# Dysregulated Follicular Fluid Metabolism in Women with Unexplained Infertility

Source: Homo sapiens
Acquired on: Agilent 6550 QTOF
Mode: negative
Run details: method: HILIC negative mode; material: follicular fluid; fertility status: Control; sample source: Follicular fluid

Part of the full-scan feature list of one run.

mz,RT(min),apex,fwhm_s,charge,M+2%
259.0230,14.65,5.5e2,6,-,-
317.9539,14.65,4.2e2,12,-,-
323.0197,14.67,5.7e2,18,-,-
313.9700,14.67,3.7e2,19,-,-
196.0252,14.69,7.7e2,19,-,-
541.2655,14.69,6.7e2,23,-,-
167.8363,14.72,7.9e2,10,-,-
216.0532,14.72,5.5e2,20,-,-
267.0080,14.72,5.3e2,15,-,-
309.2077,14.72,3.9e2,15,-,-
298.9438,14.72,3.6e2,14,-,-
293.0271,14.72,3.4e2,19,-,-
163.0223,14.74,5.9e2,11,-,-
197.9564,14.74,4.5e2,20,-,-
336.8981,14.76,4.5e2,8,-,-
203.0555,14.82,4.4e2,15,-,-
146.8658,14.82,3.5e2,19,-,-
158.9267,14.87,8.8e2,84,-,-
123.0155,14.87,5.9e2,29,-,-
212.0229,14.87,3.6e2,10,-,-
116.9976,14.89,5.3e2,18,-,-
219.8402,14.89,5.0e2,22,-,-
259.9188,14.89,3.9e2,12,-,-
314.8825,14.94,1.1e3,25,-,-
362.0496,14.94,9.3e2,50,-,-
332.9938,14.94,5.0e2,29,-,-
145.0609,14.95,6.4e2,82,-,-
175.8276,15.00,7.5e2,36,-,-
216.9070,15.00,7.1e2,32,-,-
123.9477,15.00,6.2e2,39,-,-
331.1106,15.00,4.1e2,18,-,-
125.9954,15.00,3.4e2,19,-,-
116.9930,15.04,7.1e2,31,-,-
200.9404,15.04,5.9e2,17,-,-
350.9935,15.04,5.7e2,30,-,-
178.8224,15.04,5.3e2,35,-,-
156.0284,15.04,3.8e2,24,-,-
276.8901,15.08,7.7e2,44,-,-
348.9919,15.08,5.9e2,20,-,-
123.0110,15.08,5.3e2,19,-,-
246.9389,15.08,4.7e2,15,-,-
259.1102,15.08,4.6e2,22,-,-
218.8088,15.08,4.6e2,11,-,-
212.0211,15.12,5.4e2,17,-,-
313.9703,15.12,4.4e2,22,-,-
272.8883,15.12,4.3e2,21,-,-
164.0338,15.12,4.1e2,20,-,-
332.9120,15.12,3.5e2,19,-,-
163.0018,15.14,1.1e3,27,-,-
356.9951,15.14,7.3e2,11,-,-
153.0220,15.14,6.3e2,19,-,-
260.9138,15.14,5.7e2,23,-,-
144.9700,15.14,4.9e2,29,-,-
352.0714,15.14,4.7e2,27,-,-
132.0298,15.14,4.5e2,17,-,-
100.9245,15.14,4.4e2,30,-,-
183.0403,15.14,4.3e2,24,-,-
401.0012,15.14,3.6e2,18,-,-
312.2266,15.14,3.6e2,16,-,-
259.0171,15.17,9.5e2,36,-,-
209.0268,15.17,8.2e2,27,-,-
313.2368,15.17,7.5e2,36,-,-
139.0030,15.17,6.6e2,18,-,-
119.0150,15.17,5.6e2,27,-,-
336.8611,15.17,4.6e2,26,-,-
191.0567,15.17,4.2e2,17,-,-
410.1395,15.17,3.3e2,16,-,-
513.2701,15.23,1.0e3,67,-,-
270.8977,15.23,8.0e2,80,-,-
150.0264,15.23,7.1e2,45,-,-
146.0445,15.23,6.2e2,39,-,-
441.3562,15.23,5.2e2,24,-,-
259.9164,15.23,5.1e2,38,-,-
351.2534,15.23,5.1e2,75,-,-
150.8879,15.23,5.1e2,65,-,-
168.9418,15.23,5.1e2,30,-,-
644.2475,15.23,3.5e2,11,-,-
126.9034,15.27,8.6e2,111,-,-
123.0149,15.27,8.5e2,74,-,-
333.0015,15.27,6.7e2,26,-,-
138.9152,15.27,6.7e2,36,-,-
300.0061,15.27,5.7e2,57,-,-
193.9805,15.27,4.4e2,25,-,-
159.0302,15.27,4.3e2,23,-,-
230.0659,15.27,4.1e2,18,-,-
418.1254,15.27,3.9e2,12,-,-
163.0217,15.32,1.0e3,20,-,-
195.0334,15.32,9.9e2,72,-,-
339.0332,15.32,8.0e2,26,-,-
146.0241,15.32,8.0e2,68,-,-
289.0699,15.32,7.8e2,44,-,-
243.0603,15.32,6.5e2,12,-,-
374.8491,15.32,6.2e2,75,-,-
282.9985,15.32,5.9e2,25,-,-
165.8368,15.32,5.5e2,15,-,-
246.0536,15.32,4.7e2,25,-,-
323.0244,15.33,1.1e3,100,-,-
288.0650,15.33,9.3e2,27,-,-
200.9982,15.33,8.2e2,51,-,-
186.9744,15.33,6.7e2,47,-,-
